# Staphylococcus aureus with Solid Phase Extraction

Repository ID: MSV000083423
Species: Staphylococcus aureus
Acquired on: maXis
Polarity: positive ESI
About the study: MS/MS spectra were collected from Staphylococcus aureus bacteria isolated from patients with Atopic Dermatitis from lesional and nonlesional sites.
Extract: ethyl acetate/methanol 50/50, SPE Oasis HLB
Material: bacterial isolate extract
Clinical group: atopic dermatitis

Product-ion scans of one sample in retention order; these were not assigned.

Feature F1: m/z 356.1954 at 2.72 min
|MZ|intensity|
|:-:|:-:|
|86.0956|20|
|120.0838|22|
|199.1399|20|
|222.0523|15|
|244.1221|9|
|271.1403|71|
|283.9706|6|
|356.1937|100|

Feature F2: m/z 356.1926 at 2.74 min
|MZ|intensity|
|:-:|:-:|
|164.1110|10|
|187.1411|7|
|205.1496|5|
|233.1168|9|
|271.1119|6|
|271.1400|24|
|272.1251|8|
|283.0401|10|
|293.0907|10|
|297.1318|8|
|310.1592|6|
|322.1391|6|
|354.1672|9|
|356.1942|100|

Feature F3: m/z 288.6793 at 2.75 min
|MZ|intensity|
|:-:|:-:|
|110.0729|73|
|111.0760|4|
|116.0716|100|
|117.0746|7|
|165.1324|8|
|166.0636|6|
|178.1370|9|
|179.1396|6|
|190.1286|5|
|195.1533|9|
|223.1566|39|
|224.1536|10|
|225.1234|7|
|229.1501|8|
|251.1078|5|
|251.1517|70|
|252.1579|5|
|287.1514|6|

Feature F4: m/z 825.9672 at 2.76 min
|MZ|intensity|
|:-:|:-:|
|228.9149|10|
|229.9302|5|
|247.8910|6|
|254.9506|5|
|260.8992|7|
|262.8885|6|
|337.8817|5|
|357.9161|5|
|381.9558|5|
|504.2045|6|
|570.7001|6|
|581.9474|8|
|589.2323|6|
|693.9431|13|
|695.8707|5|
|822.0446|6|
|822.9982|6|
|825.9644|100|

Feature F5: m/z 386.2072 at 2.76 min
|MZ|intensity|
|:-:|:-:|
|96.0901|28|
|167.0552|29|
|187.0739|23|
|203.1535|26|
|243.1541|91|
|243.2646|7|
|244.1526|44|
|281.1364|7|
|289.1537|31|
|300.9732|5|
|315.0584|15|
|317.0559|18|
|319.0995|13|
|347.0343|25|
|350.1356|23|
|354.1726|11|
|366.1680|36|
|386.2091|100|

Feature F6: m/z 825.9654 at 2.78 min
|MZ|intensity|
|:-:|:-:|
|234.9085|8|
|245.8923|8|
|247.0032|7|
|247.8854|8|
|250.9113|7|
|337.9023|13|
|356.1899|8|
|457.6923|9|
|469.9196|21|
|483.1829|9|
|534.2532|8|
|581.9384|16|
|583.9683|8|
|602.0627|8|
|631.2749|7|
|693.9380|12|
|695.9397|7|
|825.9677|100|

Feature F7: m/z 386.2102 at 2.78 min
|MZ|intensity|
|:-:|:-:|
|86.0940|36|
|146.0961|33|
|197.1307|36|
|203.1039|60|
|214.1267|24|
|243.1501|45|
|252.1354|35|
|266.1537|26|
|271.1581|36|
|272.1536|46|
|279.1097|28|
|289.1621|42|
|316.1892|35|
|347.0857|25|
|376.0891|28|
|382.0377|34|
|384.4508|39|
|386.2068|100|

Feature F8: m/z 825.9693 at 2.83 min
|MZ|intensity|
|:-:|:-:|
|201.9208|11|
|258.1157|14|
|261.9165|10|
|265.9062|22|
|266.1099|12|
|295.0581|10|
|336.0157|11|
|337.0186|11|
|357.8729|14|
|365.9077|12|
|387.9240|11|
|445.7079|12|
|449.9115|18|
|559.9535|10|
|579.2825|10|
|727.2825|17|
|746.9420|12|
|825.9725|100|

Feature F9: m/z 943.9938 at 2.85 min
|MZ|intensity|
|:-:|:-:|
|228.1409|97|
|247.0834|100|
|319.2198|66|
|350.7544|78|
|358.6544|72|
|366.1878|48|
|372.8188|88|
|443.1752|46|
|445.7016|79|
|491.2617|72|
|545.9646|52|
|555.2230|66|
|641.2360|72|
|698.3670|64|
|756.3499|99|
|764.9636|51|
|922.0229|57|
|941.4589|55|

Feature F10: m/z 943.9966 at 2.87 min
|MZ|intensity|
|:-:|:-:|
|186.0786|10|
|306.1160|7|
|321.9356|11|
|328.1801|6|
|356.1867|9|
|383.1847|9|
|417.1460|5|
|523.9522|7|
|560.3342|5|
|573.3159|6|
|594.2572|7|
|624.2820|8|
|678.9574|5|
|693.2027|5|
|743.4088|7|
|922.0240|6|
|941.4818|6|
|943.9901|100|

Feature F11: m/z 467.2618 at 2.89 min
|MZ|intensity|
|:-:|:-:|
|152.9058|11|
|166.9442|14|
|212.1041|12|
|221.0780|8|
|235.1062|9|
|296.1924|9|
|299.1447|15|
|337.2239|10|
|342.1978|10|
|382.1975|10|
|383.1975|3|
|435.1711|10|
|457.2063|7|
|467.2666|100|

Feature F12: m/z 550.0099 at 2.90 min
|MZ|intensity|
|:-:|:-:|
|169.0527|16|
|173.9950|14|
|228.1409|13|
|229.1559|54|
|263.1325|9|
|269.9289|11|
|286.1835|12|
|325.1891|12|
|326.2050|100|
|329.9715|11|
|360.9564|13|
|389.2220|12|
|421.2926|10|
|449.9653|10|
|477.0056|13|
|493.2511|11|
|527.4990|12|
|529.0994|11|

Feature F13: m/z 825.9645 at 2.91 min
|MZ|intensity|
|:-:|:-:|
|229.1523|8|
|241.9003|9|
|247.9007|8|
|265.9104|16|
|326.2094|9|
|339.8899|10|
|357.9288|8|
|457.7219|9|
|469.9349|18|
|524.2784|10|
|527.2833|8|
|579.9570|9|
|580.9570|8|
|581.9285|24|
|649.2536|9|
|693.9396|11|
|695.9363|9|
|825.9594|100|

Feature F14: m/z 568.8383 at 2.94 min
|MZ|intensity|
|:-:|:-:|
|213.0889|6|
|226.1216|14|
|228.1676|4|
|230.1137|100|
|231.1150|10|
|329.1815|6|
|339.1991|6|
|468.2422|10|

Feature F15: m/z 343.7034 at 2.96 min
|MZ|intensity|
|:-:|:-:|
|120.0831|4|
|154.0937|4|
|169.1077|5|
|172.1125|4|
|197.1047|11|
|214.1292|26|
|215.1328|7|
|216.1401|3|
|217.1344|5|
|229.1556|100|
|230.0797|3|
|230.1567|17|
|231.1524|3|
|234.1254|4|
|278.1480|4|
|299.1539|3|
|311.1814|9|
|343.7060|4|

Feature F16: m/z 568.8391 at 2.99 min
|MZ|intensity|
|:-:|:-:|
|116.0720|3|
|129.1003|6|
|201.1882|4|
|213.0858|16|
|226.1196|15|
|227.1257|6|
|228.1734|9|
|230.1143|100|
|231.1196|13|
|232.1213|4|
|244.1215|4|
|300.1730|4|
|329.1803|7|
|339.2046|10|
|408.2119|4|
|420.2399|4|
|468.2487|13|
|545.2648|4|

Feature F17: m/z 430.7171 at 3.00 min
|MZ|intensity|
|:-:|:-:|
|124.1216|33|
|143.1203|27|
|178.8946|24|
|213.0863|50|
|216.1247|53|
|217.1341|90|
|230.1091|53|
|231.0877|24|
|244.1671|40|
|245.1245|100|
|246.1280|27|
|290.1479|25|
|291.1561|22|
|292.1242|20|
|323.1667|25|
|337.2208|26|
|357.0045|24|
|385.0466|28|

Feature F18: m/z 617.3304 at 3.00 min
|MZ|intensity|
|:-:|:-:|
|147.0821|19|
|155.0822|21|
|173.1317|21|
|198.0863|19|
|211.1457|61|
|219.1335|33|
|227.1167|16|
|247.1210|16|
|248.1234|18|
|274.1551|16|
|302.1432|16|
|316.1883|30|
|515.2609|18|
|544.2685|19|
|545.2670|19|
|577.2977|28|
|615.3415|16|
|617.3264|100|

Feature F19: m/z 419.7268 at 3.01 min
|MZ|intensity|
|:-:|:-:|
|155.0828|6|
|173.1355|5|
|183.1502|7|
|213.0745|4|
|217.1353|10|
|230.1145|100|
|231.1194|7|
|232.1273|4|
|240.1739|5|
|245.1264|3|
|252.1317|5|
|253.1355|4|
|285.2018|4|
|337.2258|8|
|338.2293|4|
|342.1903|4|
|365.2231|8|
|399.2062|4|

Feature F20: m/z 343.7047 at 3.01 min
|MZ|intensity|
|:-:|:-:|
|113.0889|9|
|130.0689|20|
|150.1012|7|
|197.0968|9|
|206.8232|8|
|214.1076|21|
|214.7953|7|
|218.0908|17|
|229.1560|100|
|231.1608|21|
|235.1672|19|
|259.1401|17|
|277.1792|21|
|294.1861|11|
|326.1676|13|

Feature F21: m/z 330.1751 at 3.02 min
|MZ|intensity|
|:-:|:-:|
|102.0349|12|
|102.0572|49|
|118.0878|100|
|120.0873|14|
|141.1009|15|
|169.0789|13|
|169.0991|28|
|171.0989|16|
|183.1192|13|
|199.1142|20|
|217.1345|14|
|229.1129|17|
|245.1285|20|
|246.1399|17|
|263.9838|16|
|270.1632|25|
|283.0803|14|
|298.1533|51|

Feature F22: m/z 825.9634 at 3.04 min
|MZ|intensity|
|:-:|:-:|
|212.0882|13|
|243.8887|12|
|261.8999|13|
|264.8711|12|
|264.9008|13|
|268.8941|12|
|331.1664|12|
|337.9011|15|
|339.8928|18|
|363.1725|13|
|395.2242|12|
|469.9263|13|
|517.2053|12|
|581.9472|18|
|603.3140|13|
|693.9351|21|
|802.3161|13|
|825.9620|100|

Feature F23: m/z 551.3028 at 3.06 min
|MZ|intensity|
|:-:|:-:|
|115.9581|24|
|148.0637|29|
|167.1209|23|
|183.1156|39|
|200.1425|97|
|201.1228|26|
|228.1389|87|
|229.1630|35|
|286.1046|21|
|312.1797|23|
|325.1893|34|
|326.2086|100|
|327.2144|21|
|358.1436|28|
|365.2328|23|
|379.1532|24|
|423.2010|28|
|437.7264|37|

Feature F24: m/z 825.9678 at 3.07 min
|MZ|intensity|
|:-:|:-:|
|226.1359|7|
|229.8994|7|
|245.8873|17|
|266.8881|13|
|286.1679|7|
|326.1039|7|
|355.9133|11|
|355.9402|9|
|389.1394|8|
|435.4385|10|
|449.9115|10|
|579.9250|7|
|581.8719|9|
|636.3785|7|
|665.3220|9|
|693.9450|15|
|694.9554|8|
|825.9655|100|

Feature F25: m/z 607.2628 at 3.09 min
|MZ|intensity|
|:-:|:-:|
|116.0737|17|
|147.0801|22|
|170.0479|13|
|187.0809|17|
|226.1189|20|
|228.1344|17|
|248.1224|44|
|251.1340|15|
|295.2024|14|
|340.1585|33|
|340.1885|16|
|391.2300|26|
|433.6893|13|
|435.2414|13|
|437.2162|13|
|555.3146|100|
|556.3059|18|
|557.2858|12|

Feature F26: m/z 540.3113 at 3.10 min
|MZ|intensity|
|:-:|:-:|
|120.0640|17|
|173.1202|16|
|195.1086|13|
|200.1409|97|
|215.1365|100|
|216.1482|13|
|228.1329|37|
|230.9234|10|
|234.1546|10|
|266.1186|10|
|308.1918|18|
|316.1982|12|
|325.1922|15|
|341.1591|12|
|427.2596|25|
|433.9587|12|
|507.4787|11|
|537.2975|17|

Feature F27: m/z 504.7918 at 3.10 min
|MZ|intensity|
|:-:|:-:|
|101.0789|6|
|127.0837|7|
|155.0856|5|
|169.1268|6|
|196.1484|6|
|197.1291|5|
|216.1452|6|
|226.1180|15|
|230.1130|100|
|231.1172|10|
|243.1365|7|
|263.1637|6|
|325.1874|9|
|339.1940|7|
|438.2657|8|
|442.2552|6|
|468.1935|7|
|468.2368|6|

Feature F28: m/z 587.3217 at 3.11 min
|MZ|intensity|
|:-:|:-:|
|155.0748|25|
|183.1437|28|
|217.1372|57|
|229.1469|30|
|246.1293|25|
|266.1302|22|
|270.0923|25|
|283.0725|22|
|284.1345|29|
|286.1742|100|
|287.1635|23|
|302.1484|44|
|391.2679|25|
|392.1975|24|
|411.2327|24|
|465.2092|32|
|512.2875|39|
|587.3291|52|

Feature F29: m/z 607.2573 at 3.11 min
|MZ|intensity|
|:-:|:-:|
|126.0665|16|
|147.0773|37|
|166.0623|17|
|175.1225|14|
|230.1225|16|
|248.1225|47|
|271.1510|15|
|312.1924|17|
|340.1684|15|
|408.2062|14|
|409.1825|25|
|410.2347|15|
|439.1692|17|
|449.2570|17|
|555.3149|100|
|556.3125|29|
|604.3068|16|
|607.2595|54|

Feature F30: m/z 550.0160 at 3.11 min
|MZ|intensity|
|:-:|:-:|
|115.9618|22|
|155.1135|15|
|166.9366|14|
|171.1516|17|
|200.1408|25|
|201.1298|31|
|224.1202|14|
|229.1501|22|
|278.8503|16|
|280.1741|19|
|317.1205|20|
|325.1840|26|
|326.2087|100|
|424.1380|18|
|431.2684|15|
|449.1667|13|
|526.9949|17|
|537.3193|18|
